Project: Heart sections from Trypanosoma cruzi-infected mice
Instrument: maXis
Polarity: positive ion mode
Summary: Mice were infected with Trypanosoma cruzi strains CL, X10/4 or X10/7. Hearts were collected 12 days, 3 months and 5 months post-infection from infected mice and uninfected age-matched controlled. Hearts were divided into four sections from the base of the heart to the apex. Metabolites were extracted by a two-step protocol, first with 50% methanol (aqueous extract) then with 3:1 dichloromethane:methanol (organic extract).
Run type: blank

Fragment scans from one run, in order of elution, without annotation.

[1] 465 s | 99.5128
<mz>74.937 74.974 74.997 86.003 88.007 90.948 92.950 93.009 93.954 96.005 96.953 97.010 98.004</mz>
<intensity>102 37 54 64 313 37 215 46 38 69 36 999 46</intensity>

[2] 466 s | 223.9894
<mz>83.085 85.944 90.947 112.966 113.941 113.956 114.949 115.951 116.971 117.978 119.950 124.086 125.071 127.979 131.975 132.959 137.963 140.965 145.988 146.941 153.968 155.956 155.977 159.064 165.968 170.074 177.955 200.978</mz>
<intensity>109 87 103 81 121 181 380 160 999 121 115 94 124 184 220 767 344 142 121 290 97 81 290 112 97 106 187 127</intensity>

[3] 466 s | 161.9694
<mz>74.939 77.888 85.027 92.950 93.956 94.967 104.952 110.958 115.953 116.973 118.976 120.944 120.964 121.082 122.060 126.964 129.969 132.972 133.970 138.952 138.990 144.979 147.077 148.963 153.069</mz>
<intensity>97 156 48 131 104 152 149 111 90 999 114 166 73 121 55 86 97 173 111 69 83 76 104 66 114</intensity>

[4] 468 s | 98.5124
<mz>74.936 74.998 78.997 83.937 84.002 87.004 88.004 88.953 89.953 90.948 91.950 93.012 94.943 95.007 96.008 96.032 97.011</mz>
<intensity>68 127 41 103 650 999 118 95 77 358 103 313 109 124 976 98 686</intensity>

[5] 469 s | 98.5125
<mz>74.938 75.944 83.996 84.005 86.007 87.005 88.043 88.951 89.944 90.947 93.007 96.010 97.010</mz>
<intensity>136 68 91 120 104 999 97 115 81 754 224 887 389</intensity>

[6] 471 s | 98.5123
<mz>75.995 77.999 84.004 86.010 87.005 90.948 92.946 94.007 96.009 97.009</mz>
<intensity>50 49 72 80 687 265 58 34 999 261</intensity>

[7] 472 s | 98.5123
<mz>74.937 74.996 84.002 86.009 87.004 88.951 89.961 90.948 93.008 96.010 97.009</mz>
<intensity>50 66 46 108 999 49 34 624 204 779 119</intensity>

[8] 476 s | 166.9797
<mz>81.070 83.933 83.949 84.959 94.063 100.937 100.990 101.940 102.938 102.970 109.041 111.938 113.965 118.942 119.950 120.072 120.982 121.968 122.022 122.079 122.975 125.991 129.946 130.968 138.986 140.948 142.967 162.972</mz>
<intensity>225 148 151 999 83 96 105 71 71 151 71 133 83 74 305 92 271 77 105 68 130 114 74 80 130 191 130 259</intensity>

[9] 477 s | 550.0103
<mz>74.933 86.096 113.964 114.965 115.962 133.971 135.970 151.982 154.941 175.990 183.114 185.957 204.962 245.936 246.923 247.931 268.096 289.914 299.930 301.337 319.944 321.925 416.076 426.312 433.945 509.479 526.992 527.493</mz>
<intensity>303 785 318 308 840 999 462 278 278 318 253 497 259 671 830 910 244 239 358 273 278 373 253 278 278 244 706 259</intensity>

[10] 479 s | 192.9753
<mz>84.945 100.943 100.965 105.067 107.051 107.943 107.960 116.968 118.954 122.965 123.964 126.925 128.936 132.964 133.923 135.046 135.073 136.955 140.984 141.957 144.943 146.972 150.933 151.954 164.985 169.964 170.950 179.962</mz>
<intensity>239 100 73 93 86 93 145 121 187 138 999 145 131 145 93 221 118 111 118 111 83 100 83 69 80 232 111 97</intensity>

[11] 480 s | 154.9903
<mz>75.943 84.958 85.946 86.008 89.951 90.947 92.953 100.947 103.956 107.950 108.958 112.943 113.965 117.943 118.941 118.966 124.010 125.965 126.969 128.991 131.980 140.951 142.975 148.974</mz>
<intensity>217 217 264 65 143 999 125 185 328 194 481 176 449 88 356 194 185 83 153 162 319 74 199 194</intensity>

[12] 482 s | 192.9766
<mz>84.943 92.059 103.055 105.072 107.959 116.964 118.947 123.017 123.965 126.966 133.961 135.045 145.948 149.014 150.933 150.965 151.952 160.953 163.986 164.115 164.987 165.981 168.947 171.865 188.877</mz>
<intensity>131 104 110 125 168 97 85 58 999 88 119 91 113 79 34 94 85 61 88 119 100 85 76 70 64</intensity>

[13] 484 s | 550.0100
<mz>84.959 86.095 90.946 108.956 110.073 115.960 117.959 129.101 133.971 151.978 185.950 198.957 204.940 229.914 245.936 247.932 299.923 314.938 321.931 338.837 342.909 359.313 363.954 421.764 454.942 516.995 526.997 527.506</mz>
<intensity>178 323 307 278 216 999 282 220 386 402 187 224 203 203 253 423 311 178 323 182 207 195 232 216 182 187 245 303</intensity>

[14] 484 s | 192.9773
<mz>74.949 78.956 84.944 90.903 91.052 105.964 106.004 107.048 107.957 109.901 115.943 123.964 124.967 133.958 135.045 137.058 141.950 143.084 145.965 146.946 148.956 151.092 152.958 171.960</mz>
<intensity>117 92 137 150 65 40 72 100 90 85 77 999 55 164 441 125 70 57 82 110 87 75 62 62</intensity>

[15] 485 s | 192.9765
<mz>89.939 104.952 105.950 107.050 107.932 107.960 114.962 117.963 119.059 119.963 120.956 121.964 123.962 125.968 135.044 138.965 142.963 146.947 148.086 150.968 152.092 156.974 162.963 167.000 168.928 169.962 170.912</mz>
<intensity>148 122 113 274 139 999 122 143 135 135 169 52 734 91 126 109 82 96 148 356 139 82 156 100 178 113 130</intensity>

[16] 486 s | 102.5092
<mz>74.990 86.978 88.024 91.963 96.938 97.028 99.948</mz>
<intensity>212 168 999 300 221 566 256</intensity>

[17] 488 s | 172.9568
<mz>80.993 85.945 89.939 90.904 98.975 104.006 107.952 108.958 113.961 115.948 116.971 117.944 122.017 125.935 125.961 126.971 126.998 130.063 131.931 131.971 132.001 133.929 133.968 137.965 139.967 148.977 149.981 159.967</mz>
<intensity>108 108 550 369 71 98 378 197 80 117 65 227 92 120 999 77 375 145 108 77 86 114 108 65 77 366 151 77</intensity>

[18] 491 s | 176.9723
<mz>79.056 80.051 84.961 89.940 90.947 91.056 97.966 100.943 107.955 108.960 114.971 115.971 117.941 117.960 117.975 118.969 119.002 120.907 126.970 128.950 131.975 135.945 146.967 149.984 150.979 151.071 153.958 167.023</mz>
<intensity>135 214 833 227 999 506 175 140 319 314 532 140 144 131 131 131 135 201 292 602 236 471 153 231 131 170 366 196</intensity>

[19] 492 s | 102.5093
<mz>78.997 79.017 88.990 97.009 97.028 99.006</mz>
<intensity>474 779 491 660 999 728</intensity>

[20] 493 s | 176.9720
<mz>84.961 89.940 90.947 95.089 97.967 102.950 104.049 104.127 106.962 107.951 108.958 113.962 114.972 118.941 119.049 120.978 124.976 125.961 128.921 131.974 132.971 133.020 134.957 135.945 145.945 153.955 154.960 158.966</mz>
<intensity>170 152 999 107 125 137 98 131 98 164 257 301 260 158 146 146 191 215 107 98 98 104 98 540 170 236 143 224</intensity>

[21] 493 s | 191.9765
<mz>76.022 88.966 91.053 102.943 102.972 105.003 105.069 105.965 108.957 116.968 118.039 123.965 125.944 133.067 133.965 134.971 135.044 135.971 136.955 141.023 146.994 150.086 150.935 151.033 151.971 152.077 164.917 167.963</mz>
<intensity>132 120 159 139 260 170 135 511 213 105 143 999 120 124 159 89 279 178 81 93 85 93 128 135 124 194 128 97</intensity>

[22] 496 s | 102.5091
<mz>77.952 79.018 84.957 88.023 94.997</mz>
<intensity>329 999 520 931 205</intensity>

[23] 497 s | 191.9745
<mz>80.045 83.014 89.940 90.901 91.949 91.963 95.010 97.968 100.894 105.963 107.974 108.903 108.963 113.964 116.968 123.964 126.937 130.076 133.958 133.972 134.996 138.008 143.884 144.984 146.981 163.021 166.948 179.900</mz>
<intensity>93 166 121 142 89 109 133 125 93 473 97 121 129 109 101 999 154 133 125 158 105 121 133 125 117 138 105 129</intensity>

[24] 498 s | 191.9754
<mz>88.020 90.903 90.950 96.929 105.962 107.054 107.933 107.961 113.967 116.964 118.941 118.978 122.979 123.964 131.928 133.957 134.058 134.943 137.965 149.955 151.950 160.994 164.961 164.985 167.962 179.875 181.039 187.050</mz>
<intensity>121 66 169 138 415 149 131 111 142 249 97 80 76 999 111 86 118 128 159 83 76 128 149 90 128 62 90 80</intensity>

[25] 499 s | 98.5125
<mz>77.999 84.003 86.966 87.005 88.011 88.953 90.948 96.012 97.010</mz>
<intensity>120 344 163 999 220 131 128 730 241</intensity>

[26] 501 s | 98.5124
<mz>74.952 77.997 81.937 84.002 86.009 87.004 90.948 93.008 95.017 96.011</mz>
<intensity>74 132 112 192 96 999 469 93 156 820</intensity>

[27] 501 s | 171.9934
<mz>78.997 80.991 82.944 88.958 88.981 90.903 90.949 97.965 99.010 100.945 100.987 103.957 104.012 106.943 107.951 108.962 112.957 113.966 119.002 120.022 125.959 130.966 131.928 133.161 133.972 144.938 148.978 153.980</mz>
<intensity>184 116 104 100 128 352 108 124 204 132 132 172 120 148 699 240 100 160 196 136 999 260 124 144 144 140 456 156</intensity>

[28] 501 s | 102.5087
<mz>76.515 77.014 77.518 84.082 85.522 88.023 94.652</mz>
<intensity>564 160 191 147 999 369 53</intensity>

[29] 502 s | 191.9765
<mz>74.952 82.950 87.960 93.069 97.971 98.954 98.977 105.965 107.957 107.974 110.063 116.984 118.944 121.967 122.970 123.964 127.937 128.017 131.978 133.959 135.041 141.959 146.942 148.992 162.958 167.964 180.886 182.924</mz>
<intensity>136 119 156 119 123 132 132 518 284 111 132 111 304 132 308 999 164 127 596 341 140 123 111 136 169 144 123 107</intensity>

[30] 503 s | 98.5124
<mz>77.967 84.003 84.095 87.004 87.044 90.949 94.009 95.013 96.008 97.004</mz>
<intensity>158 348 121 699 55 431 127 131 999 110</intensity>
